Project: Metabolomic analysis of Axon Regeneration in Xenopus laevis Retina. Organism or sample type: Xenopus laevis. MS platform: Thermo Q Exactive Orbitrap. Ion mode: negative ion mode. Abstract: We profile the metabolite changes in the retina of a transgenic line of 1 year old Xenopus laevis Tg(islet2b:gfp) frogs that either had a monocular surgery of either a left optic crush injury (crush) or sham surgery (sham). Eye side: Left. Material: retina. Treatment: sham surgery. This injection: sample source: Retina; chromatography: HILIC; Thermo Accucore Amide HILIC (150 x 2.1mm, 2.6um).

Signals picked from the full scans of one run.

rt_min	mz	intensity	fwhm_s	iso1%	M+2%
8.70	134.8639	2.4e4	6	-	-
8.70	80.9736	2.4e4	5	-	-
8.70	172.8672	2.1e4	8	-	-
8.70	134.8650	1.7e4	8	-	-
8.70	170.9435	1.4e4	6	-	-
8.70	102.9556	1.4e4	8	-	-
8.70	208.9342	1.1e4	6	-	-
8.70	238.9316	1.0e4	6	-	-
8.70	258.9160	1.0e4	6	-	-
8.70	210.0613	1.0e4	8	-	-
8.70	189.9310	1.0e4	8	-	-
8.70	204.9437	1.0e4	6	-	-
8.70	166.8324	9.7e3	6	-	-
8.70	127.0002	9.3e3	7	-	-
8.70	158.9777	7.9e3	6	-	-
8.70	163.8387	7.9e3	6	-	-
8.70	316.9481	7.9e3	4	-	-
8.70	218.0932	7.8e3	8	-	-
8.70	104.9527	7.4e3	8	-	-
8.70	235.0836	6.2e3	7	-	-
8.70	384.9360	4.7e3	4	-	-
8.70	158.9902	4.0e3	5	-	-
8.70	330.9641	3.0e3	12	-	-
8.70	262.9763	1.9e3	4	-	-
8.70	107.9926	1.7e3	8	-	-
8.73	162.8381	1.8e4	5	-	-
8.87	102.9556	9.2e3	4	-	-
8.87	82.9706	8.0e3	6	-	-
8.93	80.9736	2.6e4	3	-	-
8.93	172.0872	1.8e4	6	-	-
8.93	180.9724	1.4e4	7	-	-
8.93	208.0643	9.7e3	6	-	-
8.93	158.9777	5.2e3	8	-	-
8.93	170.9435	2.8e3	9	-	-
8.94	172.9934	1.7e3	7	-	-
8.96	87.7203	1.4e3	22	-	-
9.07	164.8353	3.6e4	5	-	-
9.07	80.9736	2.8e4	4	-	-
9.07	134.8639	7.3e3	5	-	-
9.12	80.9736	3.6e4	3	-	-
9.12	190.9279	1.7e4	8	-	-
9.12	102.9556	1.5e4	5	-	-
9.12	82.9706	1.4e4	3	-	-
9.12	92.0058	9.4e3	6	-	-
9.12	82.9529	7.3e3	8	-	-
9.12	316.9481	6.1e3	6	-	-
9.12	104.9527	5.3e3	7	-	-
9.12	238.9316	4.6e3	7	-	-
9.12	113.9878	3.2e3	7	-	-
9.12	89.0232	2.9e3	8	-	-
9.12	140.9851	1.8e3	8	-	-
9.14	180.9724	3.4e4	3	6	-
9.14	158.9777	2.2e4	5	-	-
9.14	208.0643	2.1e4	4	8	35
9.14	132.8668	1.8e4	5	-	-
9.14	105.0181	1.8e4	5	-	-
9.14	170.8701	1.6e4	9	-	-
9.14	248.9605	1.6e4	4	-	-
9.14	158.8459	1.2e4	5	-	-
9.14	172.8672	1.2e4	5	-	-
9.14	134.8641	1.1e4	5	-	-
9.14	128.9585	1.1e4	3	-	-
9.14	170.9435	8.9e3	8	-	-
9.14	180.8990	8.0e3	9	-	-
9.14	136.8621	6.8e3	7	-	-
9.14	226.9657	6.7e3	5	-	-
9.14	166.8324	6.6e3	8	-	-
9.14	127.0002	6.2e3	7	-	-
9.14	119.0339	6.0e3	7	-	-
9.14	258.9160	5.9e3	6	-	-
9.14	174.9554	5.7e3	5	-	-
9.14	172.9935	5.6e3	7	-	-
9.14	189.9310	5.3e3	9	-	-
9.14	208.9342	4.4e3	9	-	-
9.14	235.0836	4.3e3	6	-	-
9.14	218.0932	4.2e3	8	-	-
9.14	204.9437	4.2e3	8	-	-
9.14	92.9268	4.1e3	8	-	-
9.14	93.0067	3.8e3	8	-	-
9.14	421.2270	3.7e3	8	-	-
9.14	384.9357	3.5e3	7	-	-
9.14	129.9747	3.4e3	7	-	-
9.14	248.8871	3.2e3	10	-	-
9.14	119.9459	3.1e3	6	-	-
9.14	216.9369	2.9e3	7	-	-
9.14	194.9883	2.8e3	8	-	-
9.14	170.8325	2.7e3	13	-	-
9.14	137.0082	2.5e3	8	-	-
9.14	264.9346	2.3e3	8	-	-
9.14	257.9191	1.7e3	8	-	-
9.14	189.8576	1.6e3	10	-	-
9.14	84.9499	1.6e3	7	-	-
9.19	107.9927	2.2e3	12	-	-
9.19	294.9536	1.7e3	12	-	-
9.35	80.9736	8.2e3	3	-	-
9.36	172.0873	3.5e4	4	-	-
9.36	180.9724	2.5e4	4	-	-
9.36	158.9777	2.3e4	4	-	-
9.36	208.0643	1.8e4	4	-	-
9.36	105.0182	1.2e4	4	-	-
9.36	248.9605	9.0e3	5	-	-
9.36	134.8639	9.0e3	7	-	-
9.36	226.9659	7.1e3	4	-	-
9.36	174.9554	5.2e3	4	-	-
9.36	194.9882	2.9e3	4	-	-
9.36	87.7120	1.7e3	25	-	-
9.43	80.9736	2.4e4	3	-	-
9.45	180.9724	2.7e4	5	-	-
9.45	105.0181	2.7e4	4	-	-
9.45	82.9706	2.5e4	7	-	-
9.45	102.9556	2.3e4	3	-	-
9.45	170.8701	2.1e4	21	-	-
9.45	208.0643	1.9e4	7	-	-
9.45	158.9777	1.6e4	7	15	-
9.45	248.9605	1.4e4	10	-	-
9.45	82.9529	1.0e4	9	-	-
9.45	158.8459	9.3e3	16	-	-
9.45	128.9585	9.3e3	19	-	-
9.45	180.8990	8.0e3	9	-	-
9.45	170.9435	7.2e3	12	-	-
9.45	119.0339	6.8e3	9	-	-
9.45	226.9658	6.6e3	7	-	-
9.45	210.0614	6.3e3	4	-	-
9.45	258.9161	5.8e3	15	-	-
9.45	92.9268	5.8e3	3	-	-
9.45	127.0002	5.7e3	6	-	-
9.45	104.9527	5.7e3	12	-	-
9.45	172.9935	5.3e3	5	20	-
9.45	218.0932	5.1e3	10	-	-
9.45	166.8324	5.0e3	4	-	-
9.45	316.9481	4.4e3	7	-	-
9.45	84.9499	4.3e3	10	-	-
9.45	421.2270	4.1e3	16	-	-
9.45	238.9316	4.0e3	9	-	-
9.45	235.0836	3.9e3	9	-	-
9.45	148.9488	3.5e3	8	-	-
9.45	248.8871	3.4e3	3	-	-
9.45	89.0231	3.3e3	8	-	-
9.45	96.9589	2.9e3	7	-	-
9.45	94.9238	2.9e3	8	-	-
9.45	196.9465	2.8e3	8	-	-
9.45	242.9435	2.7e3	3	-	-
9.45	384.9357	2.7e3	9	-	-
9.45	264.9347	2.6e3	10	-	-
9.45	107.9927	2.6e3	13	-	-
9.45	124.0063	2.2e3	5	-	-
9.45	210.9312	2.1e3	8	-	-
9.45	172.9406	2.0e3	8	-	-
9.45	306.9193	1.9e3	7	-	-
9.45	168.8355	1.9e3	8	-	-
9.45	118.9297	1.8e3	8	-	-
9.45	215.0325	1.5e3	8	-	-
9.45	247.8902	1.4e3	8	-	-
9.45	189.8575	1.4e3	8	-	-
9.47	203.9468	2.4e3	8	-	-
9.47	228.9027	2.1e3	8	-	-
9.47	164.9467	1.9e3	8	-	-
9.47	212.9789	1.8e3	27	-	-
9.50	105.0181	2.6e4	6	-	-
9.50	789.3857	1.9e3	15	-	-
9.52	129.9748	2.8e3	8	-	-
9.52	272.9319	2.1e3	8	-	-
9.52	344.9792	1.9e3	10	-	-
9.52	332.9222	1.7e3	8	-	-
9.52	286.0812	1.5e3	17	-	-
9.52	114.9887	1.4e3	8	-	-
9.55	190.9279	2.1e4	10	-	-
9.55	173.0906	3.5e3	14	-	-
9.55	194.9882	2.2e3	24	-	-
9.55	137.0082	2.0e3	14	-	-
9.55	188.9712	1.9e3	8	-	-
9.57	180.9724	2.6e4	6	-	-
9.64	80.9736	3.2e4	4	-	-
9.64	102.9556	8.6e3	8	-	-
9.64	134.8638	6.3e3	8	-	-
9.66	248.9605	9.2e3	4	-	-
9.66	134.8647	5.2e3	6	-	-
9.66	113.9878	2.9e3	7	-	-
9.66	384.9358	2.7e3	12	-	-
9.68	789.3975	1.4e3	21	-	-
9.71	172.9406	2.2e3	10	-	-
9.71	160.9753	1.7e3	10	-	-
9.71	130.9563	1.6e3	10	-	-
9.71	257.9191	1.5e3	10	-	-
9.75	105.0181	3.5e4	4	-	-
9.75	82.9706	2.0e4	4	-	-
9.75	208.0643	1.6e4	6	-	-
9.75	92.0058	1.3e4	7	-	-
9.75	119.0339	9.1e3	4	-	-
9.75	218.0932	4.4e3	7	-	-
9.75	107.9927	3.6e3	6	-	-
9.75	238.9316	3.1e3	7	-	-
9.75	160.9146	1.5e3	10	-	-
9.76	87.7073	1.6e3	19	-	-
9.80	128.9585	7.9e3	8	-	-
9.80	208.9342	5.9e3	10	-	-
9.82	172.0873	2.7e4	3	-	-
9.82	180.9724	2.0e4	3	-	-
9.82	208.0643	1.5e4	3	-	-
9.82	158.9777	1.3e4	8	-	-
